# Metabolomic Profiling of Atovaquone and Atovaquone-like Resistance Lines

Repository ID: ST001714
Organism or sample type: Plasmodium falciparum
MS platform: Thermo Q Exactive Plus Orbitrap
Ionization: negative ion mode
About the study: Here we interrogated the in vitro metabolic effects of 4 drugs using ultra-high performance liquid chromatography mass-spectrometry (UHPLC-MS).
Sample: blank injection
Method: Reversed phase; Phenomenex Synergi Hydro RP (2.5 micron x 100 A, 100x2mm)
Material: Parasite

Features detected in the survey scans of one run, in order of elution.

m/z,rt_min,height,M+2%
182.856,7.65,7.2e4,-
274.152,7.65,7.1e4,-
152.872,7.65,7.0e4,-
176.859,7.65,6.3e4,-
144.869,7.65,5.6e4,-
130.957,7.66,1.1e5,-
139.017,7.66,1.0e5,-
327.234,7.66,5.9e4,-
160.842,7.66,5.6e4,-
274.962,7.67,1.3e5,-
151.038,7.67,1.1e5,-
264.137,7.67,9.2e4,-
200.973,7.67,6.5e4,-
124.991,7.67,5.2e4,-
195.043,7.68,1.2e5,-
184.038,7.68,7.4e4,-
280.978,7.68,7.1e4,-
146.046,7.68,6.9e4,-
162.996,7.69,2.6e5,-
198.054,7.69,2.0e5,-
102.957,7.69,2.0e5,-
198.975,7.69,1.8e5,-
210.090,7.69,1.5e5,-
200.051,7.69,7.1e4,-
324.168,7.69,7.1e4,-
236.985,7.69,5.7e4,-
212.087,7.69,5.5e4,-
266.153,7.69,5.3e4,-
201.904,7.70,1.1e5,-
217.048,7.70,9.5e4,-
210.072,7.70,8.1e4,-
104.954,7.70,6.6e4,-
243.002,7.70,6.4e4,-
132.030,7.70,5.1e4,-
143.035,7.70,5.0e4,-
197.022,7.71,3.1e5,-
141.000,7.71,6.5e4,-
287.994,7.71,6.2e4,-
141.034,7.72,8.2e4,-
148.980,7.75,2.1e5,-
187.001,7.75,1.0e5,-
135.027,7.76,2.4e5,-
137.023,7.76,1.3e5,-
133.031,7.76,1.1e5,-
163.061,7.76,9.3e4,-
291.040,7.76,6.3e4,-
234.914,7.76,5.5e4,-
179.056,7.76,5.1e4,-
208.983,7.77,1.9e5,-
329.017,7.77,1.5e5,-
189.057,7.77,1.4e5,-
239.015,7.77,1.2e5,-
297.057,7.77,8.6e4,-
204.965,7.77,8.0e4,-
232.998,7.77,7.9e4,-
155.013,7.77,6.6e4,-
134.031,7.77,5.8e4,-
175.019,7.77,5.7e4,-
169.062,7.77,5.2e4,-
315.001,7.77,5.0e4,-
115.021,7.78,2.7e5,-
254.959,7.78,1.7e5,-
335.034,7.78,8.1e4,-
283.041,7.78,7.9e4,-
161.935,7.78,7.7e4,-
114.024,7.78,6.2e4,-
187.022,7.79,8.1e4,-
368.153,7.80,7.9e4,-
148.046,7.82,9.8e4,-
147.027,7.82,8.4e4,-
161.935,7.82,8.2e4,-
141.005,7.82,5.0e4,-
260.975,7.83,1.6e5,-
222.999,7.84,1.6e5,-
176.988,7.84,9.1e4,-
221.103,7.84,8.6e4,-
246.960,7.84,5.1e4,-
331.260,7.85,1.3e5,-
201.017,7.85,1.0e5,-
141.000,7.85,9.7e4,-
88.988,7.85,9.6e4,-
165.015,7.85,7.8e4,-
306.026,7.85,6.0e4,-
124.006,7.85,5.7e4,-
389.302,7.85,5.3e4,-
186.046,7.86,2.4e5,-
133.051,7.86,2.3e5,-
161.935,7.86,7.1e4,-
162.978,7.87,1.3e5,-
161.045,7.87,1.1e5,-
279.002,7.88,4.9e4,-
94.981,7.90,2.4e5,-
116.035,7.90,7.9e4,-
338.999,7.90,6.9e4,-
303.022,7.90,6.5e4,-
305.039,7.90,6.1e4,-
332.982,7.90,5.7e4,-
421.064,7.91,3.0e5,-
297.014,7.91,2.4e5,-
225.034,7.91,2.2e5,-
221.019,7.91,1.9e5,-
149.045,7.91,1.7e5,-
226.033,7.91,1.7e5,-
311.051,7.91,1.7e5,-
299.963,7.91,1.4e5,-
439.030,7.91,9.8e4,-
296.968,7.91,8.6e4,-
401.041,7.91,7.7e4,-
324.959,7.91,7.0e4,-
407.070,7.91,5.9e4,-
376.996,7.91,5.6e4,-
314.978,7.91,5.5e4,-
445.047,7.91,5.5e4,-
198.639,7.91,5.4e4,-
318.996,7.92,1.6e5,-
349.028,7.92,1.0e5,-
105.044,7.92,6.5e4,-
232.082,7.92,5.9e4,-
117.019,7.92,5.4e4,-
199.072,7.94,7.5e4,-
199.002,7.94,7.4e4,-
166.994,7.94,7.0e4,-
287.028,7.94,6.5e4,-
176.983,7.94,5.8e4,-
204.124,7.95,1.2e5,-
190.965,7.95,5.9e4,-
210.038,7.98,2.2e5,-
141.034,7.98,8.5e4,-
116.040,7.99,5.1e4,-
130.051,8.00,5.2e4,-
349.049,8.01,7.2e4,-
175.097,8.02,2.8e5,-
157.087,8.02,2.7e5,-
145.087,8.02,2.5e5,-
183.005,8.02,2.1e5,-
101.024,8.02,1.9e5,-
149.061,8.02,1.8e5,-
235.118,8.02,1.7e5,-
171.103,8.02,1.5e5,-
158.082,8.02,1.3e5,-
111.020,8.02,1.3e5,-
147.047,8.02,1.2e5,-
149.024,8.02,1.1e5,-
137.043,8.02,1.1e5,-
165.055,8.02,8.4e4,-
265.008,8.02,7.3e4,-
203.073,8.02,7.2e4,-
175.061,8.02,7.1e4,-
105.019,8.02,5.9e4,-
168.066,8.02,5.5e4,-
187.109,8.02,5.3e4,-
241.106,8.02,5.1e4,-
194.989,8.03,1.0e5,-
156.997,8.03,9.5e4,-
156.067,8.03,6.0e4,-
270.975,8.04,5.2e4,-
311.072,8.05,5.6e4,-
104.043,8.07,3.7e5,-
135.045,8.07,3.1e5,-
122.033,8.07,1.9e5,-
145.009,8.07,1.5e5,-
191.073,8.07,1.0e5,-
166.993,8.07,1.0e5,-
141.034,8.07,1.0e5,-
147.004,8.07,9.6e4,-
151.040,8.07,7.9e4,-
114.020,8.07,7.3e4,-
189.035,8.07,6.1e4,-
88.004,8.07,5.7e4,-
229.069,8.08,3.3e5,-
291.007,8.08,2.7e5,-
129.056,8.08,2.7e5,-
156.991,8.08,2.3e5,-
125.003,8.08,2.2e5,-
147.030,8.08,1.5e5,-
387.026,8.08,8.3e4,-
99.045,8.08,8.0e4,-
203.032,8.08,7.1e4,-
168.989,8.08,6.9e4,-
99.009,8.08,5.7e4,-
169.029,8.08,5.4e4,-
127.018,8.08,5.4e4,-
161.045,8.08,5.2e4,-
142.944,8.08,5.0e4,-
141.000,8.12,8.6e4,-
123.027,8.12,7.5e4,-
170.007,8.12,5.7e4,-
279.145,8.13,5.5e4,-
141.027,8.18,9.3e4,-
208.082,8.18,6.3e4,-
185.155,8.18,6.0e4,-
143.071,8.20,1.7e5,-
166.994,8.21,1.1e5,-
141.034,8.21,8.1e4,-
199.028,8.21,7.3e4,-
140.984,8.22,5.4e4,-
141.005,8.23,5.6e4,-
140.986,8.26,1.5e5,-
141.034,8.26,1.1e5,-
224.023,8.27,1.7e5,-
196.995,8.30,7.5e4,-
188.972,8.32,9.0e4,-
161.045,8.34,6.1e4,-
221.103,8.35,7.0e4,-
205.072,8.35,6.5e4,-
276.991,8.36,5.6e4,-
141.034,8.37,9.5e4,-
166.994,8.38,1.4e5,-
161.045,8.38,6.1e4,-
141.004,8.38,5.8e4,-
141.028,8.40,5.6e4,-
224.127,8.41,1.1e5,-
215.023,8.41,5.5e4,-
233.155,8.43,7.0e4,-
221.103,8.44,6.3e4,-
340.994,8.45,8.5e4,-
248.997,8.45,6.3e4,-
196.092,8.47,3.3e5,-
122.033,8.47,1.7e5,-
156.001,8.47,6.5e4,-
166.994,8.49,1.2e5,-
141.034,8.50,8.6e4,-
141.005,8.53,5.4e4,-
140.999,8.54,8.7e4,-
169.087,8.54,5.7e4,-
141.029,8.55,6.5e4,-
100.004,8.58,5.4e4,-
239.060,8.59,7.9e4,-
205.127,8.62,5.2e4,-
143.021,8.63,2.9e5,-
113.024,8.63,8.6e4,-
195.098,8.63,8.4e4,-
131.035,8.63,8.3e4,-
166.994,8.64,1.3e5,-
158.941,8.68,5.5e4,-
140.999,8.70,8.9e4,-
116.921,8.71,2.9e5,-
219.087,8.71,2.1e5,-
122.033,8.71,1.9e5,-
161.045,8.71,1.5e5,-
141.034,8.71,1.1e5,-
159.066,8.71,1.1e5,-
171.139,8.72,2.5e5,-
151.040,8.72,7.0e4,-
179.011,8.72,6.0e4,-
176.983,8.73,5.4e4,-
141.000,8.75,9.3e4,-
166.994,8.79,9.7e4,-
140.986,8.81,8.7e4,-
129.019,8.81,4.9e4,-
97.965,8.82,6.1e4,-
183.984,8.82,6.0e4,-
174.002,8.83,1.8e5,-
205.962,8.83,5.9e4,-
159.965,8.83,5.7e4,-
119.947,8.84,2.5e5,-
116.921,8.84,2.4e5,-
225.994,8.84,2.2e5,-
129.976,8.84,2.2e5,-
245.894,8.84,2.2e5,-
162.914,8.84,1.3e5,-
181.947,8.84,1.3e5,-
301.980,8.84,1.3e5,-
326.193,8.84,9.0e4,-
270.021,8.84,5.8e4,-
264.003,8.84,5.7e4,-
129.019,8.84,5.4e4,-
237.950,8.85,9.6e4,-
121.944,8.85,8.4e4,-
127.977,8.85,6.6e4,-
222.952,8.85,6.3e4,-
115.996,8.85,5.2e4,-
141.031,8.86,6.6e4,-
141.000,8.88,8.0e4,-
141.004,8.90,5.2e4,-
263.030,8.92,5.1e4,-
196.995,8.94,5.9e4,-
251.051,8.95,8.9e4,-
182.030,8.95,5.5e4,-
141.000,8.97,7.7e4,-
127.040,8.98,2.1e5,-
140.999,8.98,9.1e4,-
141.034,8.99,7.8e4,-
129.019,9.01,7.8e4,-
141.035,9.01,6.6e4,-
122.033,9.02,1.7e5,-
85.029,9.04,1.4e5,-
141.034,9.04,8.0e4,-
169.017,9.04,6.5e4,-
118.927,9.05,2.2e5,-
173.082,9.07,6.4e4,-
261.134,9.08,5.7e4,-
116.921,9.11,3.6e5,-
141.000,9.12,8.6e4,-
110.976,9.13,3.6e5,-
145.050,9.13,1.3e5,-
98.939,9.13,9.9e4,-
140.986,9.13,7.6e4,-
105.017,9.13,7.4e4,-
197.043,9.17,1.9e5,-
262.166,9.17,1.4e5,-
143.032,9.17,1.3e5,-
183.027,9.17,6.5e4,-
207.025,9.19,1.3e5,-
141.034,9.19,7.7e4,-
147.066,9.19,5.4e4,-
157.048,9.24,1.7e5,-
173.045,9.25,1.9e5,-
141.004,9.25,5.4e4,-
141.000,9.26,8.0e4,-
140.986,9.26,7.3e4,-
212.014,9.27,5.5e4,-
201.008,9.29,6.4e4,-
158.127,9.29,5.8e4,-
186.150,9.29,5.3e4,-
87.009,9.33,3.1e5,-
143.107,9.33,2.3e5,-
169.012,9.33,1.5e5,-
102.020,9.33,1.1e5,-
117.919,9.33,9.8e4,-
198.931,9.33,8.4e4,-
141.055,9.33,7.3e4,-
142.996,9.33,6.1e4,-
115.076,9.34,1.7e5,-
141.000,9.36,8.0e4,-
317.101,9.40,2.1e5,-
102.932,9.41,6.5e4,-
113.926,9.42,1.5e5,-
141.005,9.42,7.3e4,-
242.980,9.42,5.2e4,-
141.055,9.44,7.5e4,-
141.028,9.44,7.2e4,-
159.122,9.45,1.5e5,-
141.000,9.45,8.6e4,-
128.950,9.46,1.9e5,-
176.984,9.47,7.9e4,-
200.166,9.48,2.3e5,-
155.032,9.48,1.5e5,-
99.926,9.48,9.1e4,-
141.033,9.48,8.5e4,-
189.008,9.49,3.4e5,-
101.934,9.49,2.7e5,-
161.936,9.49,1.9e5,-
166.994,9.49,1.3e5,-
154.087,9.49,1.2e5,-
158.941,9.49,9.4e4,-
141.006,9.49,7.2e4,-
196.995,9.49,6.1e4,-
199.170,9.49,4.9e4,-
263.012,9.50,1.3e5,-
132.942,9.50,1.1e5,-
246.171,9.50,5.3e4,-
212.947,9.50,5.1e4,-
99.006,9.51,3.1e5,-
118.927,9.51,2.2e5,-
100.040,9.51,1.9e5,-
141.034,9.51,7.5e4,-
213.006,9.52,8.4e4,-
161.046,9.84,7.9e4,-
373.308,10.01,3.0e5,-
116.921,10.04,2.2e5,-
527.338,10.06,7.4e4,-
374.311,10.07,6.9e4,-
227.054,10.11,1.3e5,-
364.172,10.11,5.9e4,-
334.140,10.11,5.4e4,-
269.103,10.12,1.2e5,-
305.080,10.12,7.0e4,-
329.124,10.13,2.0e5,-
274.203,10.15,2.4e5,-
268.189,10.15,5.5e4,-
366.178,10.17,8.5e4,-
378.188,10.18,3.1e5,-
282.169,10.18,1.8e5,-
390.144,10.18,1.3e5,-
429.370,10.18,1.3e5,-
451.352,10.18,1.2e5,-
340.211,10.18,1.1e5,-
352.159,10.18,6.1e4,-
533.355,10.18,5.7e4,-
311.173,10.18,5.6e4,-
260.187,10.18,5.2e4,-
204.943,10.20,1.3e5,-
272.140,10.20,1.1e5,-
336.177,10.20,5.7e4,-
116.921,10.21,2.4e5,-
306.229,10.21,2.2e5,-
454.174,10.21,1.2e5,-
298.164,10.21,1.0e5,-
275.203,10.21,9.2e4,-
216.854,10.22,1.2e5,-
215.179,10.23,5.0e4,-
379.191,10.23,5.0e4,-
297.188,10.24,2.6e5,-
216.188,10.24,9.2e4,-
373.174,10.24,8.3e4,-
203.946,10.24,6.2e4,-
416.197,10.24,5.3e4,-
344.176,10.24,5.2e4,-
392.139,10.24,5.2e4,-
